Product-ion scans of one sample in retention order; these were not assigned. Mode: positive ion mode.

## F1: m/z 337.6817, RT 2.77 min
244.1303 1.00
143.1189 0.81
130.0510 0.68
147.0777 0.65
233.1296 0.63
136.0768 0.47
227.1049 0.33
245.1320 0.15
234.1338 0.15
120.0815 0.13
171.1139 0.12
115.0881 0.12
110.0720 0.12
148.0820 0.11
261.1246 0.09
129.1043 0.09
144.1201 0.08
107.0514 0.08
141.1031 0.07
226.1171 0.07
84.0449 0.07
181.0989 0.07

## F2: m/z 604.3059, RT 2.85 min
261.1270 1.00
227.1060 0.89
326.1758 0.82
489.2408 0.76
233.1319 0.76
169.1364 0.66
197.1313 0.66
604.3061 0.63
136.0778 0.55
360.1967 0.42
441.2394 0.25
490.2434 0.22
461.2450 0.17
116.0725 0.16
245.1160 0.15
229.1209 0.15
262.1301 0.15
327.1781 0.15
342.1851 0.12
234.1334 0.11
228.1089 0.11
201.1257 0.09

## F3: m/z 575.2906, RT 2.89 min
428.2202 1.00
217.1368 0.79
331.1655 0.70
245.1320 0.53
120.0827 0.41
575.2899 0.36
226.1217 0.34
429.2235 0.23
217.0852 0.19
136.0773 0.16
216.1012 0.15
234.1126 0.13
218.1397 0.12
229.1579 0.11
195.1151 0.11
323.1753 0.11
332.1675 0.11
198.1262 0.10
126.0572 0.09
314.1385 0.09
215.1417 0.08
470.2457 0.08

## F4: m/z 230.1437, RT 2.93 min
128.0735 1.00
110.0628 0.29
111.0463 0.26
146.0842 0.25
100.0783 0.18
129.0580 0.10
129.0757 0.06
83.0519 0.06
86.0622 0.05
82.0667 0.05
182.0834 0.05
87.0466 0.04

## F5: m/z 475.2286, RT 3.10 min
229.1582 1.00
171.0786 0.30
219.0826 0.17
230.1608 0.09
183.1517 0.06

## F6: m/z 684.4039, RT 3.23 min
230.1181 1.00
243.1388 0.90
356.2238 0.52
215.1427 0.18
455.2932 0.12
244.1405 0.10
231.1198 0.10
357.2258 0.09
213.0903 0.08
329.1865 0.07
185.1672 0.06
427.2976 0.05
86.0984 0.05

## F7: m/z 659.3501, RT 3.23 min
245.1186 1.00
217.1370 0.24
489.2423 0.16
246.1207 0.12
268.1694 0.08
392.1869 0.05
490.2434 0.04

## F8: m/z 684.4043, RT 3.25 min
230.1179 1.00
243.1385 0.92
356.2237 0.40
215.1427 0.20
455.2930 0.11
213.0907 0.10
244.1404 0.10
231.1201 0.08
357.2258 0.08
329.1871 0.07
185.1678 0.05
86.0986 0.04
427.2984 0.04

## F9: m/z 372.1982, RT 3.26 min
132.0835 1.00
201.1420 0.51
128.0730 0.48
229.1368 0.16
275.1425 0.12
133.0861 0.10
105.0720 0.08
257.1320 0.07
129.0758 0.05
100.0783 0.05
202.1445 0.05

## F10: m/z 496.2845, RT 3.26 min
266.1180 1.00
183.1525 0.97
351.2083 0.95
183.0798 0.25
238.1218 0.19
352.2111 0.17
267.1200 0.12
184.1553 0.12
211.1475 0.10
379.2039 0.10
325.1446 0.09
169.0639 0.08
258.0641 0.06
328.2285 0.05
120.0827 0.05
141.0690 0.04
199.1111 0.04

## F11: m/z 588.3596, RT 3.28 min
263.1524 1.00
183.1527 0.66
211.1481 0.64
235.1595 0.41
169.1366 0.41
197.1320 0.34
326.2120 0.30
326.1764 0.26
473.2959 0.20
122.0739 0.19
588.3586 0.15
264.1538 0.15
116.0729 0.13
166.0891 0.13
229.1580 0.11
445.2993 0.11
360.2076 0.10
209.0953 0.10
181.1003 0.09
184.1551 0.08
474.2973 0.08
212.1505 0.07

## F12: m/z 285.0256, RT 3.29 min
120.0824 1.00
130.0674 0.99
92.0519 0.88
108.0471 0.79
156.0145 0.61
245.1328 0.49
154.0766 0.33
217.1356 0.19
93.0525 0.18
134.0759 0.16
98.0625 0.15
128.1088 0.15
110.0749 0.14
139.1264 0.14
132.0814 0.14
99.0679 0.14
223.1541 0.13
197.0719 0.13
121.0860 0.13
283.0805 0.12
131.0734 0.11
130.0189 0.11

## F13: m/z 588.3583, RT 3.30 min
169.1366 1.00
263.1476 0.98
197.1316 0.87
326.1759 0.62
183.1521 0.56
211.1474 0.53
166.0887 0.34
235.1582 0.30
209.0963 0.22
181.0995 0.20
473.2939 0.20
326.2115 0.19
264.1502 0.16
122.0732 0.13
229.1574 0.13
327.1778 0.11
374.1785 0.11
120.0830 0.11
170.1390 0.10
116.0730 0.10
392.1880 0.09
212.1507 0.09

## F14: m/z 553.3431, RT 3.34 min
326.2139 1.00
229.1592 0.78
200.1431 0.27
327.2158 0.19
230.1615 0.08
228.1379 0.07

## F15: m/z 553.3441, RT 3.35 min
326.2141 1.00
229.1594 0.95
200.1431 0.32
327.2157 0.21
230.1619 0.11
228.1378 0.07
195.1157 0.05
183.1160 0.05

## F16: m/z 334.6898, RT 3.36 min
201.1270 1.00
156.1043 0.60
167.0842 0.58
212.1058 0.42
229.1581 0.42
184.1095 0.28
141.1044 0.27
125.0737 0.25
309.1497 0.21
195.0792 0.21
239.1425 0.21
86.0986 0.16
202.1292 0.12
183.1514 0.12
139.0893 0.10
88.0405 0.08
150.0579 0.08
153.0670 0.08
183.1168 0.07
267.1371 0.07
166.0897 0.07
264.1376 0.07

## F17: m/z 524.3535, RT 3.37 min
169.1370 1.00
197.1322 0.75
213.1637 0.25
185.1683 0.24
116.0731 0.19
312.1971 0.17
310.2170 0.15
170.1397 0.09
198.1346 0.09
215.1426 0.08
211.1480 0.07

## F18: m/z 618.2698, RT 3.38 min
217.1373 1.00
259.0789 0.28
245.1322 0.25
360.1966 0.16
218.1406 0.13
167.0841 0.13
195.0797 0.12
475.2079 0.11
356.1334 0.08
263.1442 0.07
503.2033 0.06
328.1373 0.06
171.0786 0.06
116.0729 0.05
246.1339 0.05
260.0814 0.04

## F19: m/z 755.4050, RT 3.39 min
229.1584 1.00
212.1066 0.65
440.2565 0.48
326.2117 0.46
244.1331 0.40
753.3357 0.38
200.1432 0.30
245.1198 0.29
230.1174 0.24
226.1207 0.22
228.1379 0.20
755.4062 0.19
441.2565 0.19
217.1335 0.18
355.1688 0.17
169.1362 0.17
230.1613 0.16
472.2477 0.15
314.1758 0.15
211.1506 0.15
197.1318 0.15
327.1729 0.14

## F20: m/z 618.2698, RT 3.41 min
217.1374 1.00
245.1346 0.25
259.0793 0.24
293.1655 0.15
167.0842 0.15
229.1579 0.14
211.1481 0.13
218.1401 0.13
183.1524 0.11
265.1698 0.11
326.2117 0.11
356.1320 0.10
475.2086 0.10
195.0791 0.09
263.1436 0.09
360.1977 0.08
328.1370 0.08
116.0733 0.07
503.2047 0.06
540.0129 0.06
152.0850 0.06
244.1329 0.05

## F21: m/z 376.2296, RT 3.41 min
229.1586 1.00
120.0826 0.57
217.1369 0.13
230.1628 0.13
116.0728 0.11
183.1525 0.10
121.0855 0.08
86.0998 0.08
185.1676 0.07
245.1322 0.06
199.1482 0.05
218.1078 0.05
110.0733 0.05
158.0641 0.04
244.1330 0.04
167.0831 0.04
280.1310 0.04

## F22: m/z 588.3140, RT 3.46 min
344.1885 1.00
227.1073 0.58
199.1115 0.36
217.1375 0.35
229.1222 0.25
345.1904 0.18
245.1315 0.15
247.1334 0.11
491.2593 0.10
588.3135 0.08
326.1776 0.07
228.1096 0.06
218.1400 0.06
120.0833 0.04

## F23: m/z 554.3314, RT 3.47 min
326.2143 1.00
229.1596 0.85
327.2167 0.18
230.1619 0.09
200.1434 0.07
201.1276 0.07

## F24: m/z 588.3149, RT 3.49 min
344.1887 1.00
227.1072 0.69
199.1119 0.49
217.1376 0.40
229.1224 0.27
245.1318 0.22
345.1909 0.18
247.1337 0.13
588.3141 0.12
491.2581 0.11
263.1523 0.11
326.1776 0.10
213.0913 0.10
378.1723 0.09
120.0830 0.08
228.1099 0.07
235.1591 0.07
169.1371 0.07
185.0955 0.07
211.1479 0.06
229.1592 0.05
230.1236 0.05

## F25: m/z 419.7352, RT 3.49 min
155.0845 1.00
230.1174 0.73
183.1528 0.63
217.1376 0.60
337.2291 0.41
245.1329 0.38
213.0913 0.31
252.1386 0.23
399.2087 0.21
240.1747 0.19
120.0827 0.19
127.0896 0.18
365.2245 0.15
133.0633 0.12
172.1181 0.10
231.1239 0.10
218.1417 0.10
156.0859 0.08
302.1555 0.08
184.1563 0.08
338.2325 0.07
285.2034 0.06

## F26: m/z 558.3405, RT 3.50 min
263.1455 1.00
360.2010 0.87
361.2029 0.23
264.1479 0.15
171.1531 0.07
195.1169 0.05
199.1481 0.05

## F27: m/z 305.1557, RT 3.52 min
120.0832 1.00
116.0726 0.40
162.0949 0.12
121.0859 0.08

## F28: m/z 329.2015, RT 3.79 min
171.1498 1.00
199.1444 0.77
120.0808 0.46
263.1382 0.41
197.1271 0.24
169.1331 0.22
172.1518 0.18
200.1471 0.11
195.1131 0.10
296.1989 0.09
264.1437 0.09
294.1779 0.08
279.1714 0.08
252.2070 0.08
298.2116 0.08
103.0553 0.08
126.0548 0.07
98.0587 0.07
95.0120 0.06
181.1347 0.06
153.1421 0.06
280.2035 0.06

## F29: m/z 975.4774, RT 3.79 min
975.4742 1.00
650.2766 0.71
326.2065 0.68
509.1977 0.48
600.3490 0.36
860.4139 0.34
211.1435 0.30
622.2816 0.29
861.4150 0.23
275.1513 0.22
651.2811 0.20
229.1546 0.19
247.1544 0.17
134.0712 0.16
374.1820 0.16
601.3506 0.14
623.2827 0.13
183.1474 0.12
439.2893 0.11
510.2020 0.11
360.1939 0.11
245.1287 0.11

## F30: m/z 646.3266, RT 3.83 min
229.1543 1.00
217.1331 0.27
270.1085 0.24
389.1817 0.22
183.1493 0.15
230.1575 0.11
291.2165 0.11
417.1791 0.10
211.1451 0.10
120.0812 0.08
473.2743 0.08
644.4119 0.08
115.0884 0.08
224.1023 0.08
263.1382 0.07
242.1121 0.07
218.1366 0.07
178.1324 0.06
244.1273 0.06
319.2102 0.06
486.2297 0.06
245.1276 0.06

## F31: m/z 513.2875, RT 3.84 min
245.1153 1.00
342.1808 0.49
455.2646 0.41
217.1334 0.40
120.0811 0.40
171.1486 0.36
195.1128 0.22
427.2682 0.19
472.2904 0.17
358.2102 0.14
167.1176 0.13
246.1184 0.13
126.0552 0.12
456.2669 0.12
209.0916 0.11
199.1442 0.09
486.2692 0.09
343.1831 0.08
181.0966 0.08
233.1643 0.07
375.2376 0.06
227.1032 0.06

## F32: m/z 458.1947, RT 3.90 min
229.1539 1.00
263.1384 0.15
230.1580 0.11
202.0538 0.11
154.0490 0.10
183.1492 0.09
120.0804 0.09
130.0868 0.07
129.1026 0.07
301.2104 0.06
147.1113 0.06
341.2401 0.06
169.1326 0.06
197.1280 0.05
360.1908 0.05
110.0720 0.05
309.0883 0.05
116.0709 0.04

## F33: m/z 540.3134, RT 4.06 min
229.1532 1.00
326.2049 0.81
327.2076 0.21
230.1562 0.19
195.1103 0.07
186.1120 0.06
126.0535 0.05
211.1442 0.04

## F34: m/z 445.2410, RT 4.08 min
136.0746 1.00
229.1530 0.65
217.1320 0.48
235.1413 0.34
155.0802 0.34
245.1261 0.30
286.1739 0.22
383.2257 0.21
399.2012 0.17
127.0855 0.15
183.1480 0.10
271.1060 0.10
230.1568 0.10
246.1273 0.09
137.0766 0.09
218.1357 0.09
120.0800 0.09
302.1480 0.08
342.1799 0.08
254.1466 0.07
263.1372 0.06
119.0480 0.06

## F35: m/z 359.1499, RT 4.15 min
144.0795 1.00
274.0975 0.17
145.0816 0.10
317.1402 0.06
341.1404 0.06
143.0717 0.05
359.1491 0.04
131.0242 0.04

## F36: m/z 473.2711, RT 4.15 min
231.1460 1.00
174.1260 0.97
215.1348 0.56
259.1408 0.56
360.1874 0.48
215.1201 0.42
118.0640 0.29
175.1289 0.26
232.0701 0.26
327.1441 0.19
473.2686 0.19
243.1094 0.18
232.1489 0.17
229.1531 0.16
91.0543 0.15
145.0999 0.14
214.0589 0.14
328.1441 0.13
216.1408 0.13
116.0685 0.12
120.0784 0.12
211.1409 0.11

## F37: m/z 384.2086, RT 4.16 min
215.1368 1.00
266.1625 0.78
207.1106 0.55
384.2060 0.43
239.1353 0.32
139.0506 0.28
142.0835 0.26
227.0788 0.26
267.1645 0.26
173.1247 0.25
197.0919 0.23
120.0820 0.21
267.1298 0.19
364.1273 0.19
224.1170 0.18
216.1390 0.18
382.1328 0.17
130.0639 0.16
198.0990 0.16
209.0667 0.16
301.0862 0.16
221.1225 0.15

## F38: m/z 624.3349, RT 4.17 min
622.0220 1.00
229.1530 0.30
539.9999 0.14
212.1003 0.08
281.1449 0.08
477.9849 0.06
475.9891 0.06
622.3112 0.06
197.1248 0.05
558.0095 0.05
309.1425 0.04
393.9666 0.04

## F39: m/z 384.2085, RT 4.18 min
266.1622 1.00
207.1106 0.97
139.0481 0.42
197.0914 0.28
267.1644 0.25
147.1103 0.23
215.1352 0.21
384.2030 0.20
236.1155 0.20
182.0811 0.19
210.1012 0.18
120.0801 0.17
198.0981 0.13
229.1485 0.13
86.0957 0.13
208.1119 0.12
267.1301 0.11
217.1324 0.11
382.2163 0.11
250.1410 0.11
184.1516 0.11
155.0797 0.10

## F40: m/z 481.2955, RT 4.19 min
183.1466 1.00
211.1415 0.61
253.1509 0.53
229.1523 0.43
224.1150 0.38
225.1205 0.21
326.2017 0.20
169.1307 0.18
263.1386 0.17
116.0693 0.15
337.1960 0.14
296.1924 0.14
128.1072 0.14
281.1172 0.13
184.1510 0.13
212.1408 0.12
197.1236 0.10
215.1362 0.10
120.0806 0.09
395.2626 0.09
156.0723 0.09
365.1837 0.09

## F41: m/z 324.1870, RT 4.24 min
179.1150 1.00
324.1850 0.44
115.0736 0.43
207.1111 0.31
151.1212 0.23
193.0932 0.23
137.0702 0.20
120.0791 0.19
227.0900 0.17
165.0984 0.16
152.1244 0.16
278.1793 0.15
151.0865 0.14
201.1119 0.14
199.1146 0.14
241.1014 0.14
107.0471 0.13
196.1275 0.13
233.0718 0.13
156.0447 0.13
185.0698 0.12
97.0646 0.12

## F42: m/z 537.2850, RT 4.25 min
229.1516 1.00
326.2036 0.48
281.0987 0.34
230.1541 0.25
110.0696 0.23
244.1264 0.20
116.0674 0.19
327.2061 0.16
199.1454 0.16
183.1453 0.16
164.1029 0.15
86.0942 0.14
327.1432 0.13
257.1255 0.11
261.1552 0.11
129.1033 0.10
355.1535 0.10
235.1021 0.10
169.1291 0.10
422.1765 0.10
159.0890 0.10
209.1274 0.10

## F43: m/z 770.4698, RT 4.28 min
473.2695 1.00
474.2716 0.28
376.2172 0.12
199.1415 0.11
245.1250 0.07
572.3340 0.05
770.4686 0.05
171.1466 0.05
279.1669 0.05
360.1859 0.04
475.2725 0.04
217.1307 0.04
342.1747 0.04

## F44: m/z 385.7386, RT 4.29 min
171.1466 1.00
199.1403 0.95
120.0797 0.71
217.1307 0.35
197.1263 0.27
169.1308 0.26
298.2063 0.23
195.1104 0.23
126.0537 0.20
280.1969 0.15
296.1915 0.15
172.1495 0.15
167.1140 0.15
294.1759 0.13
342.1760 0.13
376.2151 0.13
86.0951 0.13
245.1240 0.12
279.1662 0.10
132.0991 0.08
181.1296 0.08
299.2094 0.07

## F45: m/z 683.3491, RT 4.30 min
409.2371 1.00
680.2787 0.66
215.1366 0.57
229.1503 0.42
681.2808 0.40
183.1464 0.34
211.1386 0.33
352.2426 0.31
326.1996 0.29
360.1861 0.28
195.1109 0.28
410.2444 0.27
209.1609 0.27
263.1342 0.25
469.2243 0.25
473.2686 0.22
384.2080 0.21
441.2254 0.21
197.1264 0.20
570.2643 0.20
213.1171 0.20
116.0673 0.18

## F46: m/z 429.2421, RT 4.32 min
227.1497 1.00
316.1600 0.81
298.1719 0.78
171.0870 0.70
110.0703 0.64
158.0812 0.63
159.0875 0.47
183.0913 0.45
199.0824 0.43
310.1432 0.38
192.1358 0.35
308.1916 0.35
240.0857 0.34
211.1070 0.34
132.0796 0.33
257.1210 0.32
223.1575 0.30
179.0907 0.30
387.2136 0.29
144.0801 0.28
235.1310 0.28
167.0878 0.27

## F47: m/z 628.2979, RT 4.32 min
275.1090 1.00
183.1469 0.96
211.1401 0.85
303.1029 0.59
229.1498 0.48
116.0687 0.30
326.2026 0.29
274.1227 0.26
400.1552 0.24
208.0317 0.20
213.1177 0.19
276.1118 0.16
214.1224 0.16
231.1218 0.15
302.1224 0.15
212.1435 0.14
175.1165 0.13
184.1479 0.13
230.1495 0.12
273.1652 0.12
147.0747 0.12
399.1761 0.11

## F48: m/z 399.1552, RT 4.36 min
399.1544 1.00
295.1098 0.51
313.1198 0.46
227.0851 0.44
209.0747 0.32
195.0587 0.18
211.1050 0.12
193.0943 0.12
314.1224 0.11
126.0897 0.11
213.0695 0.09
127.0364 0.08
239.1071 0.07
154.0874 0.07
296.1141 0.07
329.1500 0.07
171.1470 0.06
209.1592 0.06
233.1188 0.06
239.1605 0.06
262.1238 0.06
299.1081 0.06

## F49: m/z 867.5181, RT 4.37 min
473.2681 1.00
474.2696 0.29
296.1914 0.22
867.5173 0.20
197.1251 0.12
169.1301 0.10
395.2598 0.09
376.2158 0.08
572.3312 0.07
475.2745 0.06
297.1949 0.05
367.2624 0.05
492.3074 0.05
245.1228 0.05
360.1851 0.04

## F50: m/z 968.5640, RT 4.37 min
473.2674 1.00
968.5605 0.33
496.3014 0.32
474.2694 0.31
397.2379 0.25
326.2010 0.18
298.1709 0.15
497.3079 0.13
360.1867 0.11
376.2152 0.11
572.3371 0.10
229.1527 0.09
215.1351 0.09
197.1257 0.09
398.2396 0.08
478.2931 0.08
415.2116 0.07
468.3072 0.07
126.0524 0.07
120.0767 0.06
332.0848 0.06
965.4675 0.06

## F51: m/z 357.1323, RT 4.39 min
144.0787 1.00
145.0817 0.14
143.0703 0.14
298.0967 0.10
155.0254 0.06
281.0673 0.05
315.1234 0.04

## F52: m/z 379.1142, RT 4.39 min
379.1139 1.00
134.0698 0.28
247.1538 0.17
293.1551 0.13
266.1476 0.09
117.0713 0.09
294.1590 0.08
167.0619 0.07
185.0365 0.07
144.0858 0.07
248.0399 0.07
195.0483 0.07
130.0649 0.06
220.1396 0.06
143.0712 0.06
169.0835 0.06
290.1247 0.06
116.0684 0.05
372.2161 0.05
271.2027 0.05
281.0919 0.05
146.0575 0.05

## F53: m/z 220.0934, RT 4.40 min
160.0734 1.00
167.0579 0.15
161.0759 0.12
185.0678 0.08
158.0578 0.07
117.0556 0.07
132.0777 0.05
132.0417 0.04

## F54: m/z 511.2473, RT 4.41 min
227.1143 1.00
255.1088 0.87
283.1028 0.20
256.1114 0.15
228.1171 0.14
130.0633 0.12
229.1509 0.09

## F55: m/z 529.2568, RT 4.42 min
255.1087 1.00
227.1145 0.81
283.1028 0.28
256.1112 0.17
228.1169 0.13
229.1505 0.11
130.0633 0.08

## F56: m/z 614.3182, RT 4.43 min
261.1300 1.00
183.1463 0.50
289.1237 0.45
211.1407 0.43
326.2007 0.22
262.1317 0.20
229.1506 0.14
612.3069 0.13
116.0689 0.12
386.1765 0.12
194.0539 0.11
360.1819 0.10
611.3055 0.10
184.1485 0.10
290.1260 0.10
212.1443 0.09
255.1089 0.07
227.1146 0.07
498.2181 0.06
327.2038 0.05
361.1900 0.05
263.1341 0.05

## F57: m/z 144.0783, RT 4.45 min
115.0525 1.00
144.0774 0.66
117.0580 0.48
91.0534 0.24
116.0568 0.21
127.0509 0.19
142.0628 0.18
128.0487 0.10
90.0449 0.08
89.0371 0.08
126.0434 0.06
140.0490 0.06
118.0635 0.06
103.0515 0.05
92.0570 0.05
141.0549 0.04

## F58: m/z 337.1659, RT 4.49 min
325.1328 1.00
258.0564 0.59
240.0452 0.34
224.0851 0.15
337.1633 0.13
257.0730 0.12
120.0778 0.12
95.0221 0.12
231.1188 0.11
212.0534 0.11
326.1374 0.11
307.1256 0.08
221.1235 0.07
335.1714 0.07
151.0849 0.07
183.1770 0.07
116.0676 0.07
269.0644 0.07
199.1128 0.06
193.0913 0.06
167.0599 0.06
157.0579 0.06

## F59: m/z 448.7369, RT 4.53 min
110.0689 1.00
353.1491 0.58
325.1544 0.47
309.2066 0.41
252.1884 0.41
370.1771 0.39
197.1003 0.38
155.0914 0.30
225.0935 0.29
241.0756 0.23
179.0885 0.23
84.0434 0.22
257.1190 0.20
265.1858 0.19
150.0639 0.18
290.1177 0.17
335.1359 0.16
357.1258 0.16
226.0900 0.15
166.0582 0.15
95.0823 0.15
113.0685 0.15

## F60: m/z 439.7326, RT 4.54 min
110.0693 1.00
179.0887 0.71
307.1443 0.34
207.0843 0.32
252.1918 0.32
335.1391 0.31
257.1201 0.23
242.2079 0.22
309.2117 0.22
198.0837 0.19
240.0933 0.19
150.0630 0.19
281.2163 0.17
241.0797 0.17
193.1044 0.16
436.1861 0.15
95.0841 0.14
258.1060 0.13
129.0637 0.12
226.1769 0.12
176.0777 0.11
122.0694 0.11

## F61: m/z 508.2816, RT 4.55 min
252.1445 1.00
508.2806 0.34
365.2271 0.33
253.1463 0.21
266.1611 0.20
229.1500 0.15
411.2307 0.14
281.1444 0.11
394.1843 0.10
393.2197 0.09
116.0693 0.09
326.2020 0.09
366.2298 0.06
230.1551 0.06
394.6819 0.06
283.1238 0.06
156.0996 0.06
430.1713 0.05
129.1012 0.05
210.0918 0.04
146.0580 0.04
152.0285 0.04

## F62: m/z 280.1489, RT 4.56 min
120.0777 1.00
149.0176 0.58
103.0525 0.27
121.0843 0.22
132.0389 0.19
266.1256 0.19
86.0998 0.19
104.0566 0.16
105.0709 0.16
144.0877 0.15
219.0340 0.14
184.9736 0.14
171.9979 0.13
277.0001 0.13
168.0428 0.13
84.0421 0.13
278.1625 0.12
132.0769 0.12
156.0436 0.12
166.0646 0.12
220.0943 0.12
139.0175 0.12

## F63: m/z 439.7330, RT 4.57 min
110.0693 1.00
207.0831 0.41
292.1029 0.34
252.1905 0.30
179.0897 0.29
310.1129 0.28
335.1399 0.22
240.0925 0.22
242.2067 0.20
307.1455 0.17
150.0618 0.17
309.2105 0.16
197.0993 0.15
225.0965 0.15
221.0977 0.14
198.0851 0.14
95.0579 0.13
213.1210 0.13
224.1980 0.13
141.0606 0.12
200.1609 0.12
249.0940 0.12

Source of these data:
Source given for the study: environmental samples
Instrument: maXis
Preparation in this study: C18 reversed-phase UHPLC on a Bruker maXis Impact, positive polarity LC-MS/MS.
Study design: Bacteria isolated from several cave sites were profiled by untargeted LC-MS/MS metabolomics. Samples were run on multi-well plates together with blank and wash runs.
Setting: cave
Material: bacterial isolate
Title: Cave Bacteria Metabolic Profiling
Keywords: Cave Bacteria
